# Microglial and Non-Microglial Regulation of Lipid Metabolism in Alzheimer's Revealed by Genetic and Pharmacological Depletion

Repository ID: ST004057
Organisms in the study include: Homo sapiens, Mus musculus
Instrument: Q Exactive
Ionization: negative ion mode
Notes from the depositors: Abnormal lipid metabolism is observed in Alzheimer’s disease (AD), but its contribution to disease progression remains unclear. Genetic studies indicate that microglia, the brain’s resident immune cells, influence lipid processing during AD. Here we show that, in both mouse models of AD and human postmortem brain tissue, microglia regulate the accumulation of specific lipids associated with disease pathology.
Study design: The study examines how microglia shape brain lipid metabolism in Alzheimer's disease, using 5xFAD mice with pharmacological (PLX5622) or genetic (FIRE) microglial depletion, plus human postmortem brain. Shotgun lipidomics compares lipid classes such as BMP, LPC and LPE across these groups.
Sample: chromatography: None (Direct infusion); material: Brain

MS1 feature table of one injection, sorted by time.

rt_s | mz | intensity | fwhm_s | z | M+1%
184 | 823.540 | 1.1e4 | 5 | - | -
184 | 876.482 | 7.9e3 | 5 | - | -
184 | 525.244 | 7.8e3 | 6 | - | -
184 | 809.588 | 7.4e3 | 3 | - | -
184 | 861.545 | 6.3e3 | 3 | - | -
184 | 535.192 | 6.0e3 | 6 | - | -
184 | 511.228 | 5.9e3 | 14 | - | -
184 | 874.649 | 5.9e3 | 6 | - | -
184 | 591.399 | 5.4e3 | 4 | - | -
185 | 521.249 | 4.7e3 | 4 | - | -
186 | 505.203 | 6.3e3 | 3 | - | -
186 | 563.223 | 6.3e3 | 3 | - | -
187 | 507.161 | 5.7e3 | 3 | - | -
188 | 543.375 | 7.4e3 | 7 | - | -
189 | 986.912 | 5.8e4 | 3 | - | -
189 | 820.929 | 4.3e4 | 3 | - | -
189 | 854.930 | 4.2e4 | 3 | - | -
189 | 780.527 | 3.7e4 | 3 | - | -
189 | 754.937 | 3.7e4 | 3 | - | -
189 | 886.919 | 2.9e4 | 3 | - | -
189 | 920.842 | 2.9e4 | 3 | - | -
189 | 870.924 | 2.7e4 | 2 | - | -
189 | 804.934 | 2.6e4 | 3 | - | -
189 | 720.936 | 2.5e4 | 3 | - | -
189 | 844.539 | 1.9e4 | 3 | - | -
189 | 704.941 | 1.8e4 | 2 | - | -
189 | 904.926 | 1.8e4 | 4 | - | -
189 | 753.500 | 1.8e4 | 2 | - | -
189 | 968.940 | 1.8e4 | 4 | - | -
189 | 942.922 | 1.6e4 | 2 | - | -
189 | 831.546 | 1.5e4 | 4 | - | -
189 | 742.936 | 1.5e4 | 4 | - | -
189 | 782.524 | 1.5e4 | 4 | - | -
189 | 868.946 | 1.4e4 | 4 | - | -
189 | 878.518 | 1.2e4 | 4 | - | -
189 | 604.948 | 1.2e4 | 3 | - | -
189 | 788.939 | 1.2e4 | 5 | - | -
189 | 918.925 | 1.2e4 | 3 | - | -
189 | 820.849 | 1.1e4 | 3 | - | -
189 | 805.471 | 1.1e4 | 4 | - | -
189 | 908.920 | 1.0e4 | 2 | - | -
189 | 925.921 | 9.0e3 | 2 | - | -
189 | 838.536 | 8.1e3 | 7 | - | -
189 | 686.950 | 7.9e3 | 4 | - | -
189 | 807.569 | 7.8e3 | 4 | - | -
189 | 655.504 | 7.8e3 | 5 | - | -
189 | 797.529 | 7.7e3 | 6 | - | -
189 | 509.249 | 7.7e3 | 6 | - | -
189 | 902.635 | 7.5e3 | 5 | - | -
189 | 946.577 | 7.4e3 | 8 | - | -
189 | 858.923 | 7.0e3 | 4 | - | -
189 | 923.608 | 7.0e3 | 5 | - | -
189 | 597.426 | 6.2e4 | 4 | - | -
189 | 954.923 | 5.0e4 | 4 | - | -
189 | 654.944 | 2.3e4 | 3 | - | -
189 | 599.422 | 2.2e4 | 3 | 1 | 50
189 | 934.937 | 2.0e4 | 3 | - | -
189 | 510.377 | 1.7e4 | 3 | - | -
189 | 554.950 | 1.7e4 | 4 | - | -
189 | 511.370 | 1.4e4 | 4 | - | -
189 | 952.928 | 1.3e4 | 4 | - | -
189 | 786.847 | 1.2e4 | 4 | - | -
189 | 770.932 | 1.1e4 | 3 | - | -
189 | 872.589 | 1.1e4 | 5 | - | -
189 | 688.945 | 1.0e4 | 4 | - | -
189 | 872.634 | 9.9e3 | 4 | - | -
189 | 681.500 | 8.3e3 | 2 | - | -
189 | 631.540 | 8.3e3 | 8 | - | -
189 | 936.915 | 8.3e3 | 4 | - | -
189 | 530.372 | 8.0e3 | 4 | - | -
189 | 988.923 | 8.0e3 | 3 | - | -
189 | 595.410 | 7.0e3 | 4 | - | -
189 | 735.551 | 6.6e3 | 6 | - | -
189 | 783.568 | 6.4e3 | 4 | - | -
190 | 657.519 | 3.2e4 | 4 | 1 | 48
190 | 812.533 | 1.8e4 | 4 | - | -
190 | 734.530 | 9.5e3 | 5 | - | -
190 | 832.511 | 9.5e3 | 5 | - | -
190 | 625.317 | 9.1e3 | 5 | - | -
190 | 911.463 | 8.0e3 | 16 | - | -
190 | 718.529 | 7.6e3 | 2 | - | -
190 | 565.239 | 7.2e3 | 5 | - | -
190 | 746.555 | 6.6e3 | 8 | - | -
190 | 793.555 | 1.2e4 | 4 | - | -
190 | 834.573 | 1.2e4 | 11 | - | -
190 | 944.507 | 1.2e4 | 10 | - | -
193 | 795.530 | 1.1e4 | 7 | - | -
193 | 521.176 | 7.0e3 | 21 | - | -
194 | 529.459 | 8.3e3 | 11 | - | -
194 | 751.425 | 8.1e3 | 4 | - | -
194 | 576.283 | 6.6e3 | 4 | - | -
194 | 623.282 | 6.2e3 | 28 | - | -
194 | 843.590 | 5.4e3 | 4 | - | -
194 | 832.604 | 8.1e4 | 3 | 1 | 54
194 | 821.541 | 8.0e4 | 2 | 1 | 41
194 | 992.919 | 8.0e4 | 4 | - | -
194 | 892.925 | 8.0e4 | 4 | - | -
194 | 681.470 | 7.7e4 | 2 | 1 | 43
194 | 784.501 | 7.4e4 | 2 | 1 | 41
194 | 558.403 | 7.3e4 | 2 | - | -
194 | 880.532 | 7.2e4 | 2 | 1 | 47
194 | 764.533 | 6.8e4 | 2 | - | -
194 | 777.561 | 6.7e4 | 2 | - | -
194 | 808.499 | 6.6e4 | 2 | 1 | 80
194 | 816.571 | 6.6e4 | 3 | 1 | 45
194 | 530.299 | 6.6e4 | 2 | - | -
194 | 760.510 | 6.5e4 | 2 | 1 | 47
194 | 926.928 | 6.4e4 | 4 | - | -
194 | 892.577 | 6.4e4 | 2 | 1 | 57
194 | 886.603 | 6.3e4 | 3 | 1 | 59
194 | 902.598 | 5.8e4 | 2 | - | -
194 | 812.533 | 5.8e4 | 3 | 1 | 60
194 | 866.542 | 5.7e4 | 2 | 1 | 51
194 | 888.932 | 5.6e4 | 4 | - | -
194 | 832.639 | 5.6e4 | 2 | - | -
194 | 752.497 | 5.5e4 | 2 | 1 | 46
194 | 754.572 | 5.4e4 | 2 | 1 | 53
194 | 544.314 | 5.4e4 | 2 | - | -
194 | 758.485 | 5.2e4 | 2 | 1 | 53
194 | 910.459 | 5.2e4 | 2 | - | -
194 | 912.455 | 5.2e4 | 2 | - | -
194 | 804.468 | 5.1e4 | 2 | - | -
194 | 820.462 | 5.1e4 | 2 | - | -
194 | 763.549 | 4.9e4 | 2 | 1 | 59
194 | 863.561 | 4.9e4 | 3 | 1 | 63
194 | 860.937 | 4.8e4 | 4 | - | -
194 | 865.498 | 4.7e4 | 2 | - | -
194 | 756.587 | 4.7e4 | 2 | 1 | 54
194 | 560.400 | 4.6e4 | 3 | - | -
194 | 823.523 | 4.5e4 | 2 | - | -
194 | 909.544 | 4.4e4 | 2 | - | -
194 | 846.499 | 4.4e4 | 3 | - | -
194 | 830.542 | 4.3e4 | 2 | - | -
194 | 721.500 | 4.2e4 | 3 | - | -
194 | 627.376 | 4.2e4 | 3 | - | -
194 | 920.609 | 4.2e4 | 2 | - | -
194 | 876.619 | 4.2e4 | 2 | - | -
194 | 943.504 | 4.1e4 | 2 | - | -
194 | 782.562 | 4.1e4 | 3 | - | -
194 | 842.623 | 4.1e4 | 2 | - | -
194 | 737.486 | 4.0e4 | 2 | - | -
194 | 603.473 | 4.0e4 | 2 | - | -
194 | 832.499 | 3.9e4 | 3 | - | -
194 | 581.291 | 3.8e4 | 3 | - | -
194 | 572.478 | 3.8e4 | 2 | - | -
194 | 884.445 | 3.7e4 | 3 | - | -
194 | 500.275 | 3.6e4 | 3 | - | -
194 | 780.469 | 3.6e4 | 3 | 1 | 79
194 | 858.618 | 3.6e4 | 2 | - | -
194 | 814.549 | 3.5e4 | 5 | - | -
194 | 823.559 | 3.4e4 | 2 | - | -
194 | 621.286 | 3.3e4 | 3 | - | -
194 | 886.441 | 3.3e4 | 3 | - | -
194 | 821.625 | 3.2e4 | 4 | - | -
194 | 874.485 | 3.0e4 | 3 | - | -
194 | 626.525 | 3.0e4 | 2 | - | -
194 | 825.520 | 3.0e4 | 3 | - | -
194 | 941.800 | 2.9e4 | 4 | - | -
194 | 595.410 | 2.9e4 | 3 | - | -
194 | 850.605 | 2.9e4 | 4 | - | -
194 | 850.515 | 2.9e4 | 3 | - | -
194 | 881.513 | 2.9e4 | 3 | - | -
194 | 737.532 | 2.8e4 | 4 | - | -
194 | 806.566 | 2.8e4 | 3 | - | -
194 | 836.469 | 2.8e4 | 3 | - | -
194 | 769.498 | 2.8e4 | 2 | - | -
194 | 654.556 | 2.8e4 | 2 | - | -
194 | 619.285 | 2.7e4 | 2 | - | -
194 | 515.348 | 2.7e4 | 3 | - | -
194 | 592.455 | 2.7e4 | 4 | - | -
194 | 627.528 | 2.7e4 | 3 | - | -
194 | 922.604 | 2.7e4 | 4 | - | -
194 | 819.546 | 2.6e4 | 2 | - | -
194 | 656.572 | 2.6e4 | 3 | - | -
194 | 916.505 | 2.6e4 | 3 | - | -
194 | 878.493 | 2.6e4 | 3 | - | -
194 | 950.441 | 2.6e4 | 3 | - | -
194 | 507.197 | 2.6e4 | 3 | - | -
194 | 902.517 | 2.6e4 | 3 | - | -
194 | 544.369 | 2.6e4 | 3 | - | -
194 | 918.592 | 2.5e4 | 3 | - | -
194 | 680.571 | 2.5e4 | 3 | - | -
194 | 632.445 | 2.5e4 | 4 | - | -
195 | 519.197 | 7.7e3 | 31 | - | -
196 | 856.496 | 1.0e4 | 3 | - | -
196 | 876.483 | 8.7e3 | 8 | - | -
196 | 833.501 | 6.9e3 | 14 | - | -
196 | 760.413 | 6.1e3 | 7 | - | -
196 | 824.527 | 5.9e3 | 8 | - | -
196 | 986.912 | 6.1e4 | 2 | - | -
196 | 954.923 | 6.1e4 | 2 | - | -
196 | 886.840 | 5.8e4 | 2 | - | -
196 | 820.929 | 5.4e4 | 2 | - | -
196 | 854.930 | 4.4e4 | 2 | - | -
196 | 987.836 | 3.9e4 | 2 | - | -
196 | 598.429 | 3.7e4 | 2 | - | -
196 | 754.937 | 3.5e4 | 2 | - | -
196 | 776.545 | 2.8e4 | 3 | - | -
196 | 859.520 | 2.0e4 | 5 | - | -
196 | 892.612 | 1.8e4 | 2 | - | -
